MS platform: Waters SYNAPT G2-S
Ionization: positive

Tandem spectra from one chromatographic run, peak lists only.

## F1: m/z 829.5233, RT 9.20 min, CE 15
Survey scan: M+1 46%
<peaks>
144.108|0.02
176.209|0.01
216.921|0.03
260.186|0.01
335.215|0.01
345.084|0.01
347.854|0.01
350.043|0.02
441.288|0.01
445.931|0.02
461.426|0.02
476.720|0.01
573.128|0.01
586.157|0.01
590.800|0.02
626.861|0.01
651.594|0.02
671.707|0.01
676.380|0.02
704.690|0.02
708.974|0.02
713.073|0.01
723.464|0.03
726.109|0.02
729.398|0.03
730.398|0.01
809.928|0.02
829.524|1.00
</peaks>

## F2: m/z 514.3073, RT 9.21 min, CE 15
<peaks>
122.946|1.00
185.887|0.34
276.839|0.31
291.233|0.28
402.792|0.33
441.287|0.48
446.805|0.26
</peaks>

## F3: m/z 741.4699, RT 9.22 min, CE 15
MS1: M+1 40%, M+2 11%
<peaks>
215.092|0.02
216.841|0.02
236.260|0.02
242.844|0.03
314.218|0.03
336.836|0.04
351.391|0.02
375.192|0.02
384.211|0.03
465.813|0.01
479.234|0.02
488.932|0.02
498.894|0.02
507.914|0.03
545.037|0.02
562.604|0.02
581.064|0.02
593.712|0.03
610.430|0.02
633.616|0.02
641.342|0.03
642.329|0.02
642.348|0.03
657.548|0.02
662.330|0.02
704.866|0.02
705.307|0.02
741.474|1.00
</peaks>

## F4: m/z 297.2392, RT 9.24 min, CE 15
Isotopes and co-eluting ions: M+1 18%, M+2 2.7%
<peaks>
124.117|0.52
136.124|0.30
141.187|0.30
173.110|0.34
179.876|0.28
180.903|0.37
189.057|0.29
191.843|0.29
197.899|0.27
216.172|0.43
218.093|0.49
221.090|0.30
221.135|0.46
230.180|0.33
234.942|0.35
234.974|0.28
238.770|0.37
239.841|0.46
241.110|0.26
245.780|0.35
258.761|0.34
265.094|0.37
265.248|0.43
270.869|0.28
282.155|0.37
290.046|0.34
291.105|0.47
297.240|1.00
</peaks>

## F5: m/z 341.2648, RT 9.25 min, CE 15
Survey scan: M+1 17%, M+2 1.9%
<peaks>
118.045|0.16
139.131|0.14
157.827|0.34
161.100|0.41
185.108|0.20
203.070|0.34
229.094|0.19
237.963|0.15
240.232|0.15
257.806|0.18
261.260|0.13
269.900|0.14
275.065|0.22
294.139|0.25
308.374|0.19
312.260|0.15
313.213|0.62
341.263|1.00
</peaks>

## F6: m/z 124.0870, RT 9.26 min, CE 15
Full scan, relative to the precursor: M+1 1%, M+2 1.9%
<peaks>
124.087|1.00
</peaks>

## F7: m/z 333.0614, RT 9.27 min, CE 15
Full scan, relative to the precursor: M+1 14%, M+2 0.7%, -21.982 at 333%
<peaks>
119.084|1.00
151.113|0.78
184.834|0.59
184.908|0.56
188.116|0.53
196.889|0.69
213.114|0.81
243.092|0.81
284.085|0.53
299.939|0.72
311.075|0.69
</peaks>

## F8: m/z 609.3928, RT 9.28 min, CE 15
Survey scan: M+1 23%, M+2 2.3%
<peaks>
112.047|0.03
147.064|0.05
171.059|0.04
184.890|0.09
185.084|0.07
227.160|0.03
331.175|0.04
347.167|0.03
381.107|0.04
389.943|0.03
435.995|0.07
436.197|0.05
439.268|0.05
442.461|0.02
448.760|0.04
457.747|0.04
459.842|0.07
461.005|0.05
509.264|0.06
509.272|0.14
516.789|0.03
518.613|0.05
557.582|0.04
566.337|0.02
569.295|0.03
593.572|0.04
596.964|0.04
609.394|1.00
</peaks>

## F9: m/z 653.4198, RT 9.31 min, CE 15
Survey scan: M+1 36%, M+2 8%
<peaks>
128.953|0.11
143.939|0.07
148.101|0.09
159.145|0.08
161.831|0.09
176.990|0.07
200.862|0.08
250.715|0.15
271.150|0.11
289.149|0.12
341.958|0.11
399.013|0.13
401.665|0.14
415.179|0.14
419.314|0.08
444.181|0.13
453.744|0.10
477.021|0.13
484.944|0.13
502.214|0.11
503.224|0.10
519.844|0.07
555.295|0.08
562.857|0.09
570.134|0.08
626.524|0.07
630.832|0.10
653.420|1.00
</peaks>

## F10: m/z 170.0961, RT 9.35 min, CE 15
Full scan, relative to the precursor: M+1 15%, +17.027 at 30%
<peaks>
109.076|1.00
115.005|0.63
127.051|0.71
152.060|0.54
170.095|0.54
</peaks>

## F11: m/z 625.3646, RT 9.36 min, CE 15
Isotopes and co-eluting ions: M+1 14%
<peaks>
153.021|0.52
158.961|0.42
168.970|0.67
178.109|0.97
216.838|0.92
240.940|0.89
266.257|0.47
311.718|0.50
322.867|0.42
348.825|0.56
353.304|0.44
393.154|0.53
398.874|0.58
458.841|0.47
483.739|0.72
500.076|0.44
516.268|0.47
524.315|1.00
553.121|0.92
558.418|0.42
608.555|0.53
</peaks>

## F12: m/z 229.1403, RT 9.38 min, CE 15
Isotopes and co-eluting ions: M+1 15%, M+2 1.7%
<peaks>
106.088|0.13
106.870|0.16
106.932|0.13
112.015|0.15
115.888|0.14
117.939|0.22
121.904|0.20
121.957|0.12
122.939|0.13
131.084|0.18
131.153|0.14
136.986|0.14
140.116|0.14
145.099|0.19
158.110|0.16
163.890|0.25
163.917|0.14
167.957|0.22
171.026|0.14
174.125|0.15
174.857|0.18
186.117|0.18
189.141|0.23
204.781|0.14
215.844|0.16
215.889|0.19
222.973|0.16
229.142|1.00
</peaks>
